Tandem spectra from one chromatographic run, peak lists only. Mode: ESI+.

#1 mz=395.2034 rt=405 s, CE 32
72.0811 (894), 90.0541 (386), 110.0713 (999), 392.7134 (381)

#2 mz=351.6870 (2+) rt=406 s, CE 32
72.0808 (666), 86.0965 (340), 87.0558 (208), 88.0390 (133), 133.0611 (999), 241.0819 (126), 259.0917 (333), 336.9312 (160), 354.1665 (160), 372.1819 (178)

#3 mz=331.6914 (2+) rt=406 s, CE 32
72.0810 (999), 110.0715 (486), 213.0976 (333), 237.1339 (228), 308.6888 (282), 312.1661 (287), 315.1950 (255), 424.2642 (156), 442.2724 (191), 545.2944 (204)

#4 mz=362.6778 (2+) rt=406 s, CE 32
72.0806 (20), 84.0445 (23), 86.0966 (223), 120.0810 (998), 121.0845 (62), 130.0501 (213), 233.1642 (23), 243.1343 (187), 249.1237 (999), 250.1275 (110)

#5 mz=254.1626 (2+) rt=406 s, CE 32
81.0701 (730), 99.0804 (452), 114.1040 (772), 214.1576 (346), 223.1608 (244), 236.1520 (999), 240.9370 (276), 245.1573 (437), 288.1971 (277), 347.2447 (192)

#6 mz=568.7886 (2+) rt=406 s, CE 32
110.0714 (435), 113.0708 (204), 156.0770 (372), 212.1396 (687), 240.1342 (392), 568.7866 (999), 669.3318 (139), 798.3768 (211), 897.4454 (405), 898.4510 (145)

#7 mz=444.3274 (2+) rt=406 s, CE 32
84.0809 (249), 110.0714 (999), 112.1122 (318), 129.1383 (256), 157.0609 (307), 175.0717 (202), 213.0929 (317), 297.1862 (208), 315.1945 (267), 537.4346 (443)

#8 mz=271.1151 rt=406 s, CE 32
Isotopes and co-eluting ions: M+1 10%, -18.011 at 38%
84.9599 (391), 123.0420 (313), 197.0802 (653), 200.9179 (713), 203.8851 (345), 228.9115 (275), 256.9096 (878), 271.1176 (999)

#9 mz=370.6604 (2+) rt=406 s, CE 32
84.0441 (651), 261.6260 (334), 281.3715 (289), 311.1432 (567), 317.1497 (715), 317.6449 (826), 353.1419 (524), 353.6433 (374), 361.6559 (454), 362.1511 (999)

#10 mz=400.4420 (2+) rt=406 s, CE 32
110.0717 (999), 215.9378 (375), 218.8661 (442), 248.7431 (427), 667.5620 (508)

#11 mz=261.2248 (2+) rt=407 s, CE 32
58.0655 (28), 86.0965 (762), 112.1121 (36), 120.0810 (999), 202.1612 (34), 202.6674 (60), 211.1801 (26), 233.1650 (265), 252.7114 (51), 261.2249 (38)

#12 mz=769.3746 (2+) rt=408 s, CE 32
110.0715 (106), 129.1025 (99), 157.0973 (82), 204.1349 (73), 235.1191 (92), 389.2137 (77), 623.3267 (207), 657.3169 (244), 657.8189 (107), 769.3771 (999)

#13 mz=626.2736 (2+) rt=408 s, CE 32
101.0708 (380), 110.0715 (999), 129.1022 (260), 132.1020 (237), 201.1236 (675), 710.0347 (185), 752.3907 (384), 752.7225 (458), 753.0576 (305), 753.3901 (185)

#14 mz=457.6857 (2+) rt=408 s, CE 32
86.0965 (250), 88.0394 (108), 110.0714 (321), 141.1024 (90), 156.1020 (129), 201.1235 (999), 202.1264 (64), 229.1185 (87), 253.0930 (135), 686.2536 (142)

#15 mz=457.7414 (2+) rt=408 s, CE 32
86.0965 (244), 88.0395 (98), 110.0715 (314), 141.1025 (89), 156.1021 (128), 201.1236 (999), 202.1264 (73), 229.1189 (80), 253.0933 (145), 686.2536 (159)

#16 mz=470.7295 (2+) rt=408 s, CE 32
84.0445 (694), 86.0966 (307), 102.0554 (319), 110.0717 (999), 159.0923 (229), 201.1240 (324), 411.7052 (291), 416.6988 (189), 434.7127 (328), 443.7149 (226)

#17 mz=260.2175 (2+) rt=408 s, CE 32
58.0655 (163), 85.0285 (671), 86.0965 (762), 112.1124 (233), 120.0810 (999), 201.6596 (438), 202.6672 (157), 210.1733 (163), 233.1652 (281), 251.7041 (228)

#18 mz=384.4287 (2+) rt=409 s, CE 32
55.7998 (342), 87.4349 (332), 110.0714 (640), 200.8584 (309), 208.8839 (347), 302.7817 (414), 352.6786 (359), 368.4135 (999)

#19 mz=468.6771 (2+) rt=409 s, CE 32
86.0965 (197), 110.0716 (333), 159.0919 (486), 188.0706 (232), 201.1237 (655), 253.0924 (121), 468.6762 (999), 480.1700 (110), 708.2347 (177), 732.2560 (88)

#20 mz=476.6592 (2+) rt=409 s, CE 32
110.0712 (185), 130.0654 (209), 132.0811 (115), 159.0919 (999), 188.0709 (139), 374.6152 (130), 410.1406 (94), 467.6533 (396), 468.1542 (153), 476.6602 (649)

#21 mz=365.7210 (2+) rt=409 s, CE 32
84.0445 (216), 84.0808 (210), 86.0965 (662), 129.0687 (183), 129.1023 (999), 148.0605 (189), 197.1286 (529), 242.1867 (201), 247.1289 (196), 375.2241 (242)

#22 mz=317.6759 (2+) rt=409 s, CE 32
88.0393 (193), 110.0714 (444), 130.0654 (999), 156.0765 (177), 159.0911 (300), 170.0598 (165), 188.0691 (362), 249.0987 (205), 267.1083 (222), 290.6599 (210)

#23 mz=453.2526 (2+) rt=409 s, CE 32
70.0656 (180), 84.0809 (400), 86.0967 (209), 110.0716 (686), 129.1023 (602), 134.0457 (168), 136.0770 (264), 444.2496 (999), 444.7403 (401), 453.2515 (751)

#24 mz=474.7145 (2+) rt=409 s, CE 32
84.0443 (191), 86.0966 (393), 110.0715 (999), 120.0808 (620), 129.1026 (228), 213.0979 (401), 231.1123 (313), 249.1231 (195), 310.1510 (262), 457.2165 (216)

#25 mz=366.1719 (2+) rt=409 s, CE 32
84.0445 (211), 84.0809 (207), 86.0965 (675), 129.1024 (999), 148.0604 (215), 197.1286 (550), 242.1861 (215), 247.1292 (172), 375.2235 (245), 488.3085 (183)

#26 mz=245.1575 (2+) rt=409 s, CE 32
143.0862 (65), 145.1022 (67), 147.0805 (111), 183.1169 (77), 185.1323 (283), 187.1118 (106), 199.1488 (69), 209.1326 (84), 227.1434 (153), 245.1552 (999)

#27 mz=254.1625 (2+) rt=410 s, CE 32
81.0699 (999), 99.0803 (721), 114.1030 (917), 214.1581 (346), 223.1642 (327), 236.1521 (937), 236.6558 (233), 245.1581 (543), 288.1986 (319), 347.2436 (297)

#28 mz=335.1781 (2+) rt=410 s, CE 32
110.0714 (458), 119.0491 (150), 136.0759 (999), 156.0771 (867), 297.1849 (206), 301.1288 (166), 315.1960 (291), 317.1675 (326), 319.1409 (380), 470.2660 (189)

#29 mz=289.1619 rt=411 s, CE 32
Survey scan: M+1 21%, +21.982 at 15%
81.0699 (41), 88.0393 (19), 99.0805 (18), 110.0712 (22), 132.1196 (15), 134.0451 (31), 156.0767 (22), 242.9266 (22), 273.1240 (24), 289.1635 (999)

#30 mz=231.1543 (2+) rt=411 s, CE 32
84.0810 (223), 84.9597 (154), 150.1101 (198), 164.1068 (266), 183.9130 (128), 199.0221 (135), 199.1466 (999), 199.6486 (193), 208.1541 (117), 217.0315 (242)

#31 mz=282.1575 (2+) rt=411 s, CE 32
110.0714 (392), 156.0770 (501), 195.0894 (229), 213.0986 (429), 246.1579 (671), 253.8806 (323), 264.1692 (589), 282.1613 (236), 297.1851 (326), 300.0630 (999)

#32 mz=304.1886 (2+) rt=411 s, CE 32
85.0287 (435), 110.0719 (455), 218.8690 (463), 248.6717 (494), 249.1781 (775), 258.1831 (559), 271.6747 (515), 272.1794 (528), 280.6810 (999), 281.1862 (990)

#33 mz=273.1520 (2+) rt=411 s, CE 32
81.0699 (189), 110.0715 (412), 156.0773 (467), 195.0885 (181), 202.9135 (429), 213.0974 (411), 220.8848 (234), 230.9090 (253), 258.9007 (999), 297.1881 (193)

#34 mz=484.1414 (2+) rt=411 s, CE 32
70.0653 (999), 72.0809 (663), 84.0445 (612), 84.0808 (366), 86.0964 (642), 101.0712 (232), 110.0715 (779), 129.1021 (310), 187.1454 (428), 201.1236 (177)

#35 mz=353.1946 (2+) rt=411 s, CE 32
60.0449 (241), 86.0963 (999), 106.0500 (751), 240.0992 (261), 268.1416 (232), 291.0700 (228), 309.0791 (309), 317.0899 (248), 335.1024 (416), 355.1270 (258)

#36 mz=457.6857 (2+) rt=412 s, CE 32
86.0965 (239), 88.0395 (103), 110.0714 (337), 141.1026 (89), 156.1015 (140), 201.1235 (999), 229.1200 (95), 253.0930 (148), 482.1664 (65), 686.2534 (176)

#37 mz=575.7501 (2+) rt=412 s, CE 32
86.0966 (62), 110.0715 (999), 164.1183 (128), 209.1398 (295), 237.1345 (184), 253.0926 (83), 473.7044 (165), 474.2049 (63), 575.7501 (564), 914.3662 (62)

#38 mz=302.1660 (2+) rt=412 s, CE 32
86.0965 (200), 130.0653 (460), 146.0603 (135), 159.0917 (583), 188.0704 (621), 268.1403 (430), 269.1261 (165), 270.1581 (999), 270.6599 (299), 381.2221 (152)

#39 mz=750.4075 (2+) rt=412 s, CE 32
129.1024 (864), 147.0768 (660), 185.1651 (945), 213.1595 (552), 226.1185 (460), 257.1206 (474), 403.2304 (476), 517.2721 (536), 588.3118 (999), 687.3779 (569)

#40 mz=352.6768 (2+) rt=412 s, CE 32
60.0448 (250), 84.0447 (198), 86.0965 (999), 106.0500 (848), 129.0658 (157), 240.0985 (288), 317.0945 (129), 335.1080 (244), 355.1246 (327), 373.1330 (135)

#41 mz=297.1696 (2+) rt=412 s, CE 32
81.0700 (57), 201.1272 (44), 215.1419 (40), 243.1383 (105), 261.1486 (185), 265.0210 (69), 279.1607 (51), 281.0514 (242), 283.0302 (205), 299.0618 (999)

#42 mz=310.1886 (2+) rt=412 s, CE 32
110.0722 (203), 218.8652 (135), 255.1806 (259), 263.8964 (137), 264.1840 (251), 278.1803 (340), 278.6799 (129), 287.1860 (999), 287.6873 (183), 296.9153 (203)

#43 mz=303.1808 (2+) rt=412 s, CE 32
130.0658 (350), 159.0917 (375), 188.0692 (323), 189.0733 (232), 248.1711 (349), 268.1397 (323), 270.6595 (999), 271.1692 (522), 280.1784 (700), 303.1829 (923)

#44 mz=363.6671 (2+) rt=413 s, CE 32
60.0444 (180), 84.0445 (305), 86.0965 (999), 106.0499 (518), 128.0320 (422), 129.0659 (211), 240.0998 (246), 355.1257 (326), 377.1028 (294), 490.1855 (208)

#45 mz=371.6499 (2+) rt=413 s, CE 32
84.0445 (380), 86.0964 (299), 286.1503 (127), 298.6147 (128), 319.1304 (155), 353.1103 (212), 354.1342 (236), 362.6455 (999), 363.1445 (443), 371.6474 (122)

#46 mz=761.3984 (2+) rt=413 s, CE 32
110.0717 (197), 126.0547 (53), 129.1020 (89), 147.0771 (53), 185.1647 (69), 187.1437 (77), 258.1029 (50), 689.3513 (57), 761.3939 (999), 1033.0055 (49)

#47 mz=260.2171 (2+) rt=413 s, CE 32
58.0654 (271), 85.0285 (999), 112.1124 (408), 183.9125 (240), 201.1115 (281), 201.6598 (892), 202.1606 (253), 210.1731 (377), 213.9597 (269), 251.7049 (444)

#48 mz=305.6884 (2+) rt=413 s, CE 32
81.0700 (464), 84.0446 (536), 84.0811 (339), 110.0721 (256), 130.0503 (488), 202.8745 (550), 218.8696 (999), 219.8723 (467), 220.8840 (720), 259.1394 (308)

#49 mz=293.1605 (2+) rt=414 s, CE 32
86.0961 (288), 130.0658 (431), 159.0909 (778), 188.0718 (658), 220.8820 (290), 248.8997 (402), 268.1414 (741), 270.1584 (999), 270.6577 (470), 279.9205 (288)

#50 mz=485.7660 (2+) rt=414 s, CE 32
84.0445 (267), 84.0808 (295), 86.0964 (425), 88.0393 (206), 110.0715 (999), 129.1022 (328), 136.0755 (315), 156.0770 (269), 201.1236 (425), 476.7617 (443)

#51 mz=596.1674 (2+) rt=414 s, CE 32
84.0446 (281), 84.0806 (173), 86.0965 (287), 101.0715 (135), 110.0715 (664), 129.1017 (227), 136.0757 (266), 552.3111 (999), 1169.3656 (171), 1170.3365 (131)

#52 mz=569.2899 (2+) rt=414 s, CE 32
84.0442 (759), 84.0810 (456), 86.0965 (999), 101.0716 (503), 110.0720 (996), 116.0706 (620), 129.1022 (843), 136.0760 (725), 143.0820 (291), 187.1449 (273)

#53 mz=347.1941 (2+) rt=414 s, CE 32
84.0447 (999), 100.8509 (231), 110.0709 (411), 114.1024 (745), 218.3035 (211), 288.1955 (378), 292.1653 (288), 304.5751 (197), 648.5189 (204)

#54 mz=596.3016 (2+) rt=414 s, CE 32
84.0444 (330), 84.0811 (193), 86.0965 (332), 101.0716 (125), 102.0548 (123), 110.0715 (688), 129.1027 (221), 136.0757 (348), 147.0768 (155), 552.3104 (999)

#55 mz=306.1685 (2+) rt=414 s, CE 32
68.0470 (700), 81.0701 (771), 84.0805 (860), 99.0801 (839), 218.8685 (771), 219.8665 (872), 247.0980 (775), 291.9342 (999)

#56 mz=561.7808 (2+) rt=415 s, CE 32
84.0445 (331), 86.0964 (373), 110.0714 (691), 136.0756 (415), 156.0769 (424), 212.1397 (675), 240.1349 (394), 561.7820 (999), 669.3302 (282), 883.4333 (340)

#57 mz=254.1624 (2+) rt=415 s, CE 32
81.0699 (999), 99.0802 (583), 114.1029 (952), 207.9742 (135), 225.9851 (168), 236.1524 (322), 240.9349 (276), 245.1609 (188), 288.1968 (352), 347.2437 (268)

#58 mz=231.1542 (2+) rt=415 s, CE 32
72.0810 (319), 84.0809 (280), 164.1072 (306), 199.0228 (217), 199.1464 (999), 199.6484 (266), 214.1701 (646), 217.0320 (372), 223.1751 (240), 391.2964 (382)

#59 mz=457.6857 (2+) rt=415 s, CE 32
72.0808 (398), 86.0965 (645), 110.0714 (354), 129.1023 (274), 185.1667 (110), 201.1236 (999), 226.1197 (124), 253.0952 (151), 460.2522 (151), 686.2486 (194)

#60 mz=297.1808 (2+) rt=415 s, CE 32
73.0469 (36), 81.0697 (22), 99.0801 (21), 265.0194 (56), 266.9908 (34), 281.0508 (195), 283.0306 (181), 285.0433 (23), 299.0616 (999), 300.0625 (73)

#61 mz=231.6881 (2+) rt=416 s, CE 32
72.0808 (494), 84.0811 (361), 85.0286 (411), 183.9120 (682), 199.1461 (999), 199.6478 (292), 214.1695 (685), 217.0308 (311), 217.9523 (380), 391.3002 (331)

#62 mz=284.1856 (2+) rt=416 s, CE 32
60.0810 (59), 72.0807 (22), 85.0285 (896), 95.0855 (110), 123.0803 (122), 141.0907 (31), 144.1023 (37), 225.1125 (236), 255.1113 (39), 284.1855 (999)

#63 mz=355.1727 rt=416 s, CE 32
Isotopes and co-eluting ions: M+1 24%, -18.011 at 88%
74.0601 (28), 110.0717 (50), 120.0812 (72), 148.1130 (33), 148.8531 (32), 337.1447 (38), 355.1729 (999)

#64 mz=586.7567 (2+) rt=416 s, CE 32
84.0446 (722), 84.0809 (310), 86.0959 (140), 101.0710 (230), 102.0547 (205), 110.0716 (794), 120.0810 (275), 129.1022 (239), 130.0498 (999), 147.0768 (883)

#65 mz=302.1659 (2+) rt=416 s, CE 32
69.9361 (110), 72.0808 (999), 81.0695 (226), 99.0806 (456), 123.6674 (140), 209.5172 (141), 216.0314 (177), 466.1918 (324)

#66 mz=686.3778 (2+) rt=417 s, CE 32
101.0711 (646), 129.1024 (788), 147.0767 (445), 185.1650 (999), 213.1597 (472), 226.1188 (453), 275.1715 (412), 460.2514 (681), 571.3022 (339), 1031.5411 (337)

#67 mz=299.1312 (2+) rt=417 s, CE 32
55.0545 (55), 72.0809 (694), 176.5688 (51), 226.5944 (240), 249.5984 (47), 299.1307 (999), 301.0593 (44), 351.1345 (77), 369.1444 (106), 498.1877 (244)

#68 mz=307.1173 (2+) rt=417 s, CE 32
72.0808 (999), 84.0445 (198), 102.0548 (155), 118.0863 (175), 171.0484 (167), 234.5805 (261), 307.1163 (264), 339.1107 (147), 367.1065 (312), 496.1491 (161)

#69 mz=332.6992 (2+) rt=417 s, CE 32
72.0809 (999), 110.0713 (452), 213.0986 (198), 300.6926 (118), 309.6970 (463), 310.1962 (176), 312.1696 (141), 314.6903 (130), 444.2929 (176), 547.3080 (271)

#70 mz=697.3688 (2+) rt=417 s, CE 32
101.0712 (89), 110.0713 (157), 129.1025 (133), 130.0504 (62), 136.0757 (91), 147.0761 (89), 185.1646 (133), 223.1075 (76), 697.3708 (999), 1053.5017 (75)

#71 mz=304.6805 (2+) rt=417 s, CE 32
84.0445 (999), 85.0287 (352), 130.0504 (404), 218.8685 (298), 264.1582 (399), 287.1623 (476), 295.6729 (270), 304.6840 (237), 461.3008 (201), 479.3103 (638)

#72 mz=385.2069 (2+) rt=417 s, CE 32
74.0601 (398), 89.0595 (864), 103.0387 (999), 110.0709 (465), 133.0868 (515), 136.0761 (415), 156.0775 (572), 220.8800 (293), 367.6908 (553), 376.6986 (302)

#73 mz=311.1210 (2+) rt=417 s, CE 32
72.0809 (999), 84.0446 (274), 102.0554 (295), 130.0491 (181), 202.8745 (140), 208.8826 (136), 288.1880 (146), 296.9172 (340), 347.1144 (152), 486.1498 (248)

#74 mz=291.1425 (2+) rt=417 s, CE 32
72.0809 (999), 202.8777 (240), 204.6106 (194), 208.8837 (242), 218.6056 (344), 218.8686 (759), 220.8835 (200), 268.1407 (171), 277.9228 (209), 436.2041 (162)

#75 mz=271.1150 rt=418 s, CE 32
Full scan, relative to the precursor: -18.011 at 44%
84.0813 (164), 84.9599 (282), 123.0417 (161), 197.0794 (487), 200.9174 (377), 203.8811 (208), 228.9158 (245), 253.1429 (201), 256.9090 (490), 271.1136 (999)

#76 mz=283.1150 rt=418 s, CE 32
73.9557 (419), 89.0599 (762), 209.0810 (455), 268.9825 (982), 283.1131 (999)

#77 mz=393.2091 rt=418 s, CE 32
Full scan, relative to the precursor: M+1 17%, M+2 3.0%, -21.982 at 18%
392.9704 (7), 393.2095 (999), 393.3949 (6), 393.4496 (8)

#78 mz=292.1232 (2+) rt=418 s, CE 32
72.0808 (635), 184.5841 (109), 197.5918 (392), 206.5971 (153), 219.8699 (84), 261.8910 (99), 292.1227 (999), 423.1555 (80), 440.1793 (112), 484.1713 (150)

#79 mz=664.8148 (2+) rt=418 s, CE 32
110.0714 (999), 130.0477 (120), 147.0765 (158), 159.0921 (113), 186.1239 (299), 213.0982 (499), 462.2966 (163), 563.7857 (164), 627.2981 (122), 1116.5328 (149)

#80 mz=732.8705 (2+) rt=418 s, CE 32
110.0714 (840), 120.0809 (470), 129.1028 (691), 692.8415 (821), 693.0956 (999), 693.3482 (632), 699.3454 (597), 699.6017 (504), 699.8546 (500), 732.8628 (480)

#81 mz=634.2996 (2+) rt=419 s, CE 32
110.0715 (683), 113.0712 (130), 201.1249 (118), 212.1395 (421), 240.1347 (270), 599.3090 (144), 612.3049 (999), 612.8023 (543), 885.4070 (130), 984.4851 (224)

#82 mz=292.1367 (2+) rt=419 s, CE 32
72.0809 (999), 110.0709 (134), 184.5869 (210), 197.5911 (450), 206.5975 (219), 219.8669 (120), 261.8899 (358), 277.9207 (258), 440.1837 (146), 484.1692 (295)

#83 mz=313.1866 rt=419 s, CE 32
91.0546 (222), 149.0233 (114), 186.1243 (76), 265.0200 (68), 266.9967 (52), 281.0508 (231), 283.0309 (149), 297.0414 (44), 299.0616 (999), 300.0650 (65)

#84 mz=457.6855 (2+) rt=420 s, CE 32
86.0965 (250), 110.0716 (369), 141.1022 (88), 156.1016 (120), 201.1237 (999), 229.1173 (80), 253.0939 (131), 368.1152 (87), 483.1481 (88), 687.2357 (193)

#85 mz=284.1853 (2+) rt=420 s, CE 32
60.0809 (97), 84.9601 (104), 85.0284 (999), 95.0846 (161), 110.0706 (127), 191.1554 (97), 225.1114 (250), 284.1850 (958), 286.0111 (106), 302.0551 (132)

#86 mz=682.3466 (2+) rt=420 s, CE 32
129.1024 (999), 136.0757 (802), 226.0814 (605), 227.0661 (657), 244.0924 (798), 373.1349 (814), 469.1950 (725), 666.3207 (979), 673.3417 (727), 765.3900 (658)

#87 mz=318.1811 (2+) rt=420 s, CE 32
86.0964 (861), 110.0717 (104), 141.1026 (72), 146.0597 (66), 156.0779 (87), 188.0707 (987), 205.0970 (999), 249.0990 (76), 267.1090 (92), 318.1791 (527)

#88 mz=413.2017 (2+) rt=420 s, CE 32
72.0809 (531), 74.0601 (999), 84.0444 (515), 133.0611 (548), 140.0705 (410), 155.0430 (362), 203.1024 (912), 231.0974 (563), 301.1404 (378), 595.3055 (802)

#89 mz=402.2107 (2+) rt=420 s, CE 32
72.0808 (475), 87.0555 (168), 133.0609 (999), 203.1024 (201), 215.1009 (56), 215.1417 (57), 231.0977 (286), 232.1297 (58), 360.1417 (222), 473.2280 (127)

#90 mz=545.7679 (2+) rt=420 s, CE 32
120.0812 (999), 249.1236 (106), 267.1338 (277), 398.7067 (403), 399.2080 (120), 412.7041 (107), 500.2233 (106), 614.2641 (304), 796.4051 (100), 824.4012 (254)

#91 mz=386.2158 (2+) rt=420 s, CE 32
72.0809 (999), 84.0809 (258), 86.0966 (250), 90.0552 (580), 102.0552 (130), 129.1022 (802), 240.1351 (205), 470.2197 (120), 565.2971 (153), 583.3115 (323)

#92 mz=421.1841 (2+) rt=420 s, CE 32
74.0601 (161), 84.0446 (119), 253.1220 (135), 261.6322 (122), 354.6626 (588), 355.1669 (143), 390.6577 (263), 399.1757 (260), 412.6722 (584), 421.1866 (999)

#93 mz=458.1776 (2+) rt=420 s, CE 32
86.0964 (249), 110.0714 (367), 141.1027 (79), 156.1021 (123), 201.1235 (999), 229.1180 (85), 253.0924 (137), 368.1197 (97), 483.1483 (106), 687.2387 (209)

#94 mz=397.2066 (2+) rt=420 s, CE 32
84.0808 (335), 102.0549 (80), 129.1024 (869), 207.1500 (63), 240.1348 (185), 397.2011 (999), 565.2967 (95), 583.3027 (142), 682.3679 (98), 771.4141 (113)

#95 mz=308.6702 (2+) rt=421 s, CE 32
84.0807 (103), 86.0964 (999), 129.1023 (131), 130.0862 (101), 147.1130 (251), 215.1390 (247), 243.1339 (132), 260.1967 (119), 373.2821 (92), 502.3226 (135)

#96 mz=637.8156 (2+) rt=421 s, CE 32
101.0710 (669), 110.0715 (999), 129.1022 (661), 130.0495 (594), 141.0663 (529), 147.0768 (596), 159.0750 (623), 187.0724 (443), 216.0978 (464), 637.8113 (707)

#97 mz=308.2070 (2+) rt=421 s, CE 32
84.0809 (90), 86.0965 (999), 129.1023 (122), 130.0863 (122), 147.1129 (232), 215.1392 (259), 243.1339 (149), 260.1966 (128), 373.2815 (105), 502.3233 (158)

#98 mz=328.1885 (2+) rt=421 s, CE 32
85.0280 (541), 107.0855 (999), 110.0711 (458), 129.1029 (250), 272.6726 (432), 273.1762 (309), 282.1831 (285), 304.6807 (799), 305.1823 (731), 305.6863 (386)

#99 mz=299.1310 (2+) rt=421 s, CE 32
73.0467 (45), 100.9323 (49), 214.3500 (44), 265.0189 (108), 267.0123 (55), 281.0505 (586), 283.0403 (318), 285.0293 (202), 285.8680 (60), 301.0601 (999)

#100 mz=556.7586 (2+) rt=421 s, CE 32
120.0812 (71), 366.1012 (44), 483.2315 (29), 506.2355 (98), 506.7352 (36), 525.7567 (50), 548.2450 (68), 548.7463 (29), 556.7590 (999), 619.2189 (38)

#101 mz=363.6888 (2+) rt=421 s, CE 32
84.0808 (437), 110.0715 (728), 136.0759 (999), 167.0927 (427), 178.0615 (354), 195.0875 (942), 297.1847 (359), 315.1952 (473), 345.6812 (416), 376.1604 (386)

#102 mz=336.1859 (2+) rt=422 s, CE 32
110.0714 (358), 136.0757 (999), 156.0768 (469), 309.1686 (116), 313.1837 (82), 318.1725 (178), 319.1427 (208), 444.2827 (160), 472.2752 (80), 490.2905 (89)

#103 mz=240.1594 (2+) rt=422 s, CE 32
81.0699 (999), 84.0807 (368), 86.0963 (93), 99.0805 (574), 226.0461 (210), 229.0028 (83), 234.1492 (270), 302.2128 (93), 319.2345 (190), 363.2294 (458)

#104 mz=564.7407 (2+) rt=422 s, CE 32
110.0714 (148), 411.1673 (161), 489.2809 (155), 533.7257 (178), 534.2220 (121), 542.7285 (229), 546.3010 (457), 555.7354 (171), 556.2326 (146), 564.7411 (999)

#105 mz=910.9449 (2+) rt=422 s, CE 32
129.1024 (104), 187.1444 (76), 326.1711 (168), 691.8204 (257), 692.3192 (162), 902.4260 (137), 902.9234 (94), 910.9365 (999), 1382.6121 (197), 1383.6080 (111)

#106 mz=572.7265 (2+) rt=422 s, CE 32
120.0809 (250), 425.6670 (333), 499.2022 (999), 499.7025 (473), 513.1953 (248), 517.2501 (296), 550.7147 (590), 551.2159 (266), 563.7219 (317), 572.7271 (767)

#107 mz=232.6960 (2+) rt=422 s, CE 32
72.0811 (463), 85.0286 (675), 173.0495 (452), 201.0461 (705), 214.6726 (496), 215.1774 (617), 219.0251 (408), 223.6763 (999), 224.1805 (467), 393.3050 (440)

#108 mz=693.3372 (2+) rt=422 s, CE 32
101.0711 (148), 110.0715 (558), 120.0810 (130), 129.1026 (291), 201.1234 (132), 274.0914 (129), 684.3361 (194), 684.8206 (327), 685.3208 (122), 693.3409 (999)

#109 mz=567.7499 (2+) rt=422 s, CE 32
268.1015 (256), 528.2122 (113), 535.7301 (161), 536.7275 (316), 537.2261 (152), 545.7305 (149), 550.2255 (120), 558.7418 (604), 559.2396 (330), 567.7493 (999)

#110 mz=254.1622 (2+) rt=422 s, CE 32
72.0810 (127), 81.0700 (999), 99.0805 (406), 114.1025 (861), 120.0816 (138), 236.1529 (136), 241.0380 (115), 245.1553 (113), 288.1981 (385), 347.2463 (272)

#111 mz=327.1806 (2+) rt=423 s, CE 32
98.7913 (129), 98.9839 (540), 110.0718 (213), 174.9937 (192), 272.1704 (215), 281.1794 (238), 295.1762 (326), 304.1784 (648), 304.6800 (310), 327.1847 (999)

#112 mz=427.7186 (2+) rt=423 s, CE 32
72.0812 (999), 84.0449 (175), 84.0813 (415), 86.0970 (495), 110.0716 (172), 129.1027 (186), 185.1643 (176), 302.7888 (222), 419.2329 (171), 591.7710 (228)

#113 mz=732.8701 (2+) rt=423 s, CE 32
119.0817 (999), 129.1023 (767), 136.0758 (583), 230.1137 (964), 245.0768 (572), 345.1407 (533), 358.1611 (487), 503.2542 (490), 666.3206 (939), 765.3886 (633)

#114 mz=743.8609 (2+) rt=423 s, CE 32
119.0817 (119), 195.0769 (42), 230.1140 (71), 688.3028 (51), 735.3498 (60), 743.8652 (999), 787.3721 (45), 900.4585 (55), 1013.5399 (37), 1257.6130 (69)

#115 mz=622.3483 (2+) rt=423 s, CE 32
86.0965 (869), 101.0711 (524), 129.1024 (427), 185.1649 (999), 213.1597 (494), 261.1558 (254), 332.1931 (473), 507.2677 (378), 903.4802 (371), 1031.5393 (254)

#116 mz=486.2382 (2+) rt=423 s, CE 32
70.0652 (999), 86.0964 (360), 87.0555 (139), 110.0715 (494), 120.0809 (845), 129.1024 (145), 156.0772 (190), 201.1236 (345), 398.7069 (295), 614.2660 (254)

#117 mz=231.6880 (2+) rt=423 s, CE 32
81.0700 (137), 84.0805 (144), 85.0282 (205), 143.0702 (136), 183.9121 (218), 200.1533 (238), 214.1703 (372), 217.9551 (122), 223.1758 (999), 223.6756 (218)

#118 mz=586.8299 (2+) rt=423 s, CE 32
84.0445 (485), 84.0808 (396), 86.0965 (999), 110.0716 (969), 120.0808 (315), 129.1022 (463), 131.1184 (430), 163.0710 (567), 242.1508 (349), 931.5184 (395)

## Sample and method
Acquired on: Thermo Q Exactive HF-X Orbitrap
Run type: pooled QC
Run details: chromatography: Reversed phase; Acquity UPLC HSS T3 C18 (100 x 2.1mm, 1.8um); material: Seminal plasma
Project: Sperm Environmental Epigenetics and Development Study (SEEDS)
